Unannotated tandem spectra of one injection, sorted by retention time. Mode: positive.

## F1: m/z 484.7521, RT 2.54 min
255.1086 4
263.1389 8
270.1830 3
272.1360 16
284.1395 3
302.1504 100
303.1533 17
311.6669 3
324.1288 3
326.1679 3
352.1656 5
355.1571 3
370.2072 5
402.2120 3
412.2293 4
415.2353 4
437.2487 3
440.2267 11
441.2046 3
441.2277 4
464.2187 3
469.2036 3
474.2087 3
474.2444 3
481.2126 3
481.2664 3
482.1895 4
482.2190 3
482.2588 4
482.3009 4
483.1839 3
483.2168 4

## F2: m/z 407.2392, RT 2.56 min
245.1865 5
249.1345 6
249.1579 6
256.0972 12
267.1381 6
269.1017 4
269.1888 6
270.1881 4
277.1927 12
285.1227 6
287.1968 100
288.1994 17
293.1096 5
304.1586 4
305.1462 7
307.1889 4
311.1994 7
321.1236 6
323.1963 75
324.1998 11
325.2104 4
336.1960 5
343.1410 10
353.2080 13
370.1748 4
371.2176 19
376.1384 40
377.1453 6
386.1178 4
388.1188 4
390.2443 5
391.1613 5
404.1649 6
404.2149 10
405.1679 5
405.2084 6

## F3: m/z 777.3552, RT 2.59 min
263.1384 7
307.1256 5
341.1614 7
346.1368 8
364.1467 17
454.2167 5
503.2418 5
512.2097 9
547.2896 5
558.2939 8
559.2927 5
563.3455 5
576.3041 7
624.2962 5
629.2707 6
630.2507 6
647.2794 100
648.2819 31
649.2838 9
680.3025 8
759.3412 5
759.8436 5
760.3620 21
761.3671 6
768.3515 5
768.8471 5
769.3441 8
772.4006 13
772.8988 10
773.4083 6
773.8785 5
774.3821 14
774.8575 5
775.3451 11
775.3627 10
775.3978 8

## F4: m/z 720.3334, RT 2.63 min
256.1447 12
263.1408 4
284.1399 20
341.1602 19
342.1643 3
397.6743 5
400.1985 5
410.1826 6
428.1936 14
429.1953 5
436.1823 7
454.2189 15
454.7179 7
455.2196 3
497.2139 4
502.7443 7
503.2456 5
512.2101 7
515.2242 13
533.2361 100
534.2396 26
535.2410 5
595.7861 4
624.2955 7
624.7967 4
646.3200 16
647.3231 6
680.3008 6
698.3311 3
711.3257 3
711.8220 9
716.3430 3
717.3926 3
718.3181 38
718.3691 4
720.3302 7

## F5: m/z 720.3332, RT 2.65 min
256.1451 12
263.1396 9
284.1395 17
341.1606 16
397.6754 6
410.1823 7
428.1924 16
436.1807 7
454.2176 12
454.7199 10
455.2180 5
497.2160 6
502.7452 6
503.2470 7
512.2098 10
515.2251 15
533.2363 100
534.2375 25
535.2415 6
624.2937 10
645.3118 5
646.3217 16
647.3211 8
680.2997 10
681.2994 6
700.3751 5
703.3164 6
711.3259 5
712.3252 9
715.3558 5
716.3405 7
716.3813 8
717.3367 9
717.3773 10
718.3196 91
720.3307 20

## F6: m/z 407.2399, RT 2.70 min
241.1496 2
241.1942 2
245.1868 4
258.1342 4
261.1241 3
265.1898 2
267.1318 2
269.1242 2
269.1862 6
277.1912 4
283.1301 2
287.1969 100
288.2007 11
289.2027 1
296.1176 2
297.1212 2
322.1800 2
323.1964 60
324.2002 4
325.2095 3
328.1903 1
335.1941 2
336.1494 2
341.1119 2
342.2126 2
353.2072 8
354.2110 2
359.1676 3
360.1552 2
367.7285 2
371.2191 9
378.2209 2
389.2292 3
391.1874 2
404.1864 2
405.1999 3

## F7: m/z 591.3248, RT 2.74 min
248.1495 33
261.1625 11
263.1399 54
269.1866 100
270.1904 16
277.1918 11
284.1415 15
325.2122 66
326.2141 19
335.1954 11
343.2233 18
353.2089 15
361.2340 35
362.2376 11
364.1507 16
371.2197 16
376.2214 11
389.2301 28
390.2305 17
391.2321 13
471.2797 18
472.2068 14
496.2550 12
533.2352 13
537.2415 13
554.3108 11
555.2944 11
587.2598 14
587.2936 14
587.3357 15
588.2737 23
588.3074 20
589.2651 22
589.2739 23
589.2840 22
589.3193 15

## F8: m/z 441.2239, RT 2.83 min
244.0960 4
254.7702 1
265.1184 1
274.1226 1
275.1763 18
276.1819 2
279.1706 23
280.1739 2
287.1241 1
292.1190 6
293.1376 1
303.1709 3
310.1283 1
311.1755 2
321.1814 100
322.1840 12
323.1872 3
327.2082 1
328.1625 2
338.1839 1
345.1808 3
347.6643 1
357.1812 41
358.1851 8
359.1947 2
387.1925 7
388.1957 2
398.2433 1
405.2029 6
406.2058 2
422.1781 1
423.2130 3
432.2301 1
437.1815 1
439.1924 2
441.2274 2

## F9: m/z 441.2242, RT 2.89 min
244.0961 4
253.1141 4
264.1235 9
275.1750 22
276.1785 5
277.1576 3
279.1391 4
279.1713 35
280.1382 4
280.1732 4
288.2024 4
297.1446 5
303.1694 8
307.6789 3
321.1817 100
322.1832 21
342.1658 4
345.1846 5
357.1818 47
358.1844 8
359.1922 4
360.1920 4
362.1035 3
369.1851 3
377.1532 3
387.1913 12
388.1991 4
393.1467 4
394.2336 4
405.2017 8
421.1936 5
439.1757 5
439.2269 4
439.2636 3
439.2944 4
441.2191 5

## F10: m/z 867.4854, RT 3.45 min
294.1821 3
300.1913 1
322.1753 2
360.2139 3
391.1981 10
392.2025 2
399.2616 2
409.2082 5
410.2126 1
459.2838 2
462.2715 7
463.2758 2
480.2819 4
490.2667 56
491.2701 12
492.2721 2
508.2773 44
509.2803 10
510.2832 2
512.3433 1
546.3132 2
593.3657 3
603.3486 1
621.3622 100
622.3646 23
623.3669 3
692.4359 3
720.4311 52
721.4335 18
722.4365 4

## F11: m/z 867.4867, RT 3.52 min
263.1390 2
294.1818 5
360.2128 4
391.1992 13
392.2004 3
399.2605 3
409.2079 8
459.2851 3
462.2713 14
463.2745 3
480.2822 7
490.2663 78
491.2702 20
492.2730 2
508.2773 53
509.2799 14
510.2828 3
546.3124 3
593.3663 4
603.3493 2
621.3622 100
622.3641 32
623.3691 6
659.3928 2
683.3055 2
692.4362 3
720.4302 59
721.4353 21
722.4342 8
723.4366 2
810.8680 2
851.4280 2
852.4448 2
863.4254 2
865.4413 2
867.4831 2

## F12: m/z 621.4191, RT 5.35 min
540.0068 2
621.4198 100

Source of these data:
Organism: Fungus (unidentified, possibly Aspergillus)
Setting: brine lake
